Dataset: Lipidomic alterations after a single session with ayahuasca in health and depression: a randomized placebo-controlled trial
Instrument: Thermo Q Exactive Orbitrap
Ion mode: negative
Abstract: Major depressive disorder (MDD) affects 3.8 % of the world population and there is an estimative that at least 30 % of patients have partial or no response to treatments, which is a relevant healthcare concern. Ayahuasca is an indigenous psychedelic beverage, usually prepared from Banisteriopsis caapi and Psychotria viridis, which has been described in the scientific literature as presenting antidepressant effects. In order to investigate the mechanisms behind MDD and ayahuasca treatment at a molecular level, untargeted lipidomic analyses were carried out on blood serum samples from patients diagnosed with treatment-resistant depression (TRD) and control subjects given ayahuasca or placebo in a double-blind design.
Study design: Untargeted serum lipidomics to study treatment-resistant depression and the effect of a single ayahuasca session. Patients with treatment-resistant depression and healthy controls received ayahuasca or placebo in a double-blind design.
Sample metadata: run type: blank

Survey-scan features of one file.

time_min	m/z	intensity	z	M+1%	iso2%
5.91	522.239	9.3e4	-	-	-
5.91	169.123	9.2e4	-	-	-
5.91	285.207	8.4e4	-	-	-
5.91	444.864	8.2e4	-	-	-
5.92	241.181	1.2e5	-	-	-
5.93	239.096	1.3e5	-	-	-
5.93	282.252	1.2e5	-	-	-
5.93	424.856	1.0e5	-	-	-
5.93	175.098	8.9e4	-	-	-
5.93	469.311	8.4e4	-	-	-
5.94	217.017	1.7e5	-	-	-
5.94	817.579	1.3e5	-	-	-
5.94	165.041	1.0e5	-	-	-
5.94	375.166	9.5e4	-	-	-
5.94	259.155	9.0e4	-	-	-
5.96	197.963	2.5e5	-	-	-
5.96	171.020	9.3e4	-	-	-
5.96	147.013	9.3e4	-	-	-
5.96	336.952	8.9e4	-	-	-
5.97	391.316	1.0e5	-	-	-
5.97	318.037	9.2e4	-	-	-
5.97	127.076	8.8e4	-	-	-
5.97	229.108	8.7e4	-	-	-
5.98	257.239	1.3e5	-	-	-
5.98	313.165	1.1e5	-	-	-
5.98	234.929	1.0e5	-	-	-
5.98	183.005	9.8e4	-	-	-
5.98	569.222	8.6e4	-	-	-
5.99	213.015	8.7e4	-	-	-
5.99	301.129	7.9e4	-	-	-
6.00	122.033	1.1e5	-	-	-
6.00	355.011	1.0e5	-	-	-
6.00	206.980	9.9e4	-	-	-
6.00	410.162	9.5e4	-	-	-
6.02	415.307	2.6e5	1	25	-
6.02	227.129	9.1e4	-	-	-
6.02	142.012	8.3e4	-	-	-
6.03	216.989	1.4e5	-	-	-
6.03	490.873	8.2e4	-	-	-
6.03	448.846	8.2e4	-	-	-
6.03	154.998	8.1e4	-	-	-
6.04	474.854	1.2e5	-	-	-
6.04	270.252	1.1e5	-	-	-
6.04	216.004	1.1e5	-	-	-
6.04	431.228	7.9e4	-	-	-
6.05	401.218	1.0e5	-	-	-
6.05	369.301	8.6e4	-	-	-
6.05	345.156	8.1e4	-	-	-
6.06	141.011	3.3e5	-	-	-
6.06	272.883	9.9e4	-	-	-
6.06	245.103	9.3e4	-	-	-
6.06	389.182	8.1e4	-	-	-
6.08	113.061	1.2e5	-	-	-
6.08	157.036	8.7e4	-	-	-
6.08	304.964	8.2e4	-	-	-
6.09	299.150	1.0e5	-	-	-
6.09	230.935	8.4e4	-	-	-
6.10	249.150	1.1e5	-	-	-
6.10	457.998	1.0e5	-	-	-
6.10	391.306	8.6e4	-	-	-
6.10	616.326	8.6e4	-	-	-
6.11	229.108	9.3e4	-	-	-
6.11	435.861	8.4e4	-	-	-
6.12	283.192	7.8e4	-	-	-
6.14	125.900	1.5e5	-	-	-
6.14	408.870	1.2e5	-	-	-
6.14	352.949	1.1e5	-	-	-
6.14	369.301	1.0e5	-	-	-
6.14	261.134	8.7e4	-	-	-
6.16	146.961	1.6e5	-	-	-
6.16	465.280	1.2e5	-	-	-
6.16	136.863	8.1e4	-	-	-
6.17	401.218	8.5e4	-	-	-
6.17	113.024	8.1e4	-	-	-
6.18	141.011	3.2e5	-	-	-
6.18	216.916	1.2e5	-	-	-
6.18	290.906	1.1e5	-	-	-
6.18	131.061	9.3e4	-	-	-
6.20	355.978	4.6e5	-	-	-
6.20	415.233	8.6e4	-	-	-
6.21	373.898	2.2e5	-	-	-
6.22	243.160	1.1e5	-	-	-
6.22	303.145	8.0e4	-	-	-
6.22	157.036	7.9e4	-	-	-
6.23	141.063	1.2e5	-	-	-
6.23	217.091	1.2e5	-	-	-
6.23	182.989	1.0e5	-	-	-
6.23	387.203	8.5e4	-	-	-
6.23	572.804	8.0e4	-	-	-
6.24	190.895	2.5e5	-	-	-
6.24	146.972	1.9e5	-	-	-
6.24	140.972	1.6e5	-	-	-
6.24	239.096	1.1e5	-	-	-
6.24	375.166	1.0e5	-	-	-
6.26	289.129	7.8e4	-	-	-
6.27	253.145	9.8e4	-	-	-
6.28	216.916	1.3e5	-	-	-
6.28	233.979	1.3e5	-	-	-
6.28	412.874	9.7e4	-	-	-
6.28	445.243	9.4e4	-	-	-
6.28	285.207	9.1e4	-	-	-
6.28	229.108	8.6e4	-	-	-
6.28	139.007	8.3e4	-	-	-
6.29	391.316	1.1e5	-	-	-
6.29	230.028	9.6e4	-	-	-
6.29	147.970	9.3e4	-	-	-
6.29	494.341	9.1e4	-	-	-
6.29	167.071	7.9e4	-	-	-
6.30	406.936	1.1e5	-	-	-
6.30	276.943	9.9e4	-	-	-
6.30	182.989	8.9e4	-	-	-
6.30	222.976	7.9e4	-	-	-
6.30	522.238	7.9e4	-	-	-
6.32	229.144	1.0e5	-	-	-
6.33	404.310	1.4e5	-	-	-
6.33	361.012	1.3e5	-	-	-
6.33	231.943	8.7e4	-	-	-
6.34	188.898	3.9e5	-	-	-
6.34	474.854	1.2e5	-	-	-
6.34	508.357	9.1e4	-	-	-
6.35	301.129	1.0e5	-	-	-
6.35	457.998	9.3e4	-	-	-
6.37	403.307	4.0e5	-	-	-
6.37	231.087	8.7e4	-	-	-
6.37	227.092	8.0e4	-	-	-
6.38	146.960	1.8e5	-	-	-
6.38	304.964	1.2e5	-	-	-
6.38	492.247	7.9e4	-	-	-
6.39	146.972	2.0e5	-	-	-
6.39	188.035	1.5e5	-	-	-
6.40	141.061	1.6e5	-	-	-
6.40	217.088	1.5e5	-	-	-
6.41	246.994	1.1e5	-	-	-
6.42	289.909	1.5e5	-	-	-
6.42	116.080	1.2e5	-	-	-
6.42	213.113	1.0e5	-	-	-
6.42	259.119	9.5e4	-	-	-
6.42	146.919	8.7e4	-	-	-
6.42	211.098	8.7e4	-	-	-
6.42	403.197	8.0e4	-	-	-
6.44	348.876	1.8e5	-	-	-
6.44	176.981	1.1e5	-	-	-
6.44	241.145	9.8e4	-	-	-
6.44	381.337	8.5e4	-	-	-
6.45	142.012	9.5e4	-	-	-
6.45	428.915	8.8e4	-	-	-
6.46	276.943	1.2e5	-	-	-
6.46	183.005	9.8e4	-	-	-
6.47	146.960	2.2e5	-	-	-
6.47	141.024	1.5e5	-	-	-
6.47	396.146	9.9e4	-	-	-
6.47	418.913	8.2e4	-	-	-
6.47	185.028	8.0e4	-	-	-
6.49	217.017	1.5e5	-	-	-
6.49	375.894	1.5e5	-	-	-
6.49	219.999	1.0e5	-	-	-
6.49	139.023	9.1e4	-	-	-
6.49	568.948	8.8e4	-	-	-
6.49	154.998	8.2e4	-	-	-
6.50	378.985	1.4e5	-	-	-
6.50	300.263	8.2e4	-	-	-
6.50	283.192	8.1e4	-	-	-
6.52	231.943	8.3e4	-	-	-
6.52	225.113	8.2e4	-	-	-
6.52	213.016	8.2e4	-	-	-
6.53	234.976	1.7e5	-	-	-
6.53	161.046	1.1e5	-	-	-
6.53	175.098	9.2e4	-	-	-
6.53	479.323	8.0e4	-	-	-
6.55	217.014	3.5e5	-	-	-
6.55	146.972	1.9e5	-	-	-
6.55	442.866	1.4e5	-	-	-
6.55	141.063	1.4e5	-	-	-
6.55	245.103	8.6e4	-	-	-
6.56	147.970	1.1e5	-	-	-
6.57	345.155	9.5e4	-	-	-
6.58	230.934	8.9e4	-	-	-
6.58	357.192	8.4e4	-	-	-
6.59	224.993	1.5e5	-	-	-
6.59	276.931	1.1e5	-	-	-
6.59	391.306	1.0e5	-	-	-
6.59	217.108	1.0e5	-	-	-
6.59	149.061	1.0e5	-	-	-
6.59	116.080	8.3e4	-	-	-
6.60	334.897	2.5e5	-	-	-
6.60	140.972	1.7e5	-	-	-
6.60	401.218	1.2e5	-	-	-
6.60	543.230	9.1e4	-	-	-
6.60	131.035	8.8e4	-	-	-
6.60	492.246	8.6e4	-	-	-
6.60	286.951	8.5e4	-	-	-
6.62	364.928	1.2e5	-	-	-
6.62	271.119	1.1e5	-	-	-
6.62	255.124	9.4e4	-	-	-
6.63	378.985	1.0e5	-	-	-
6.63	113.024	8.4e4	-	-	-
6.64	141.011	2.9e5	-	-	-
6.64	241.145	9.5e4	-	-	-
6.65	358.952	1.1e5	-	-	-
6.65	569.222	9.1e4	-	-	-
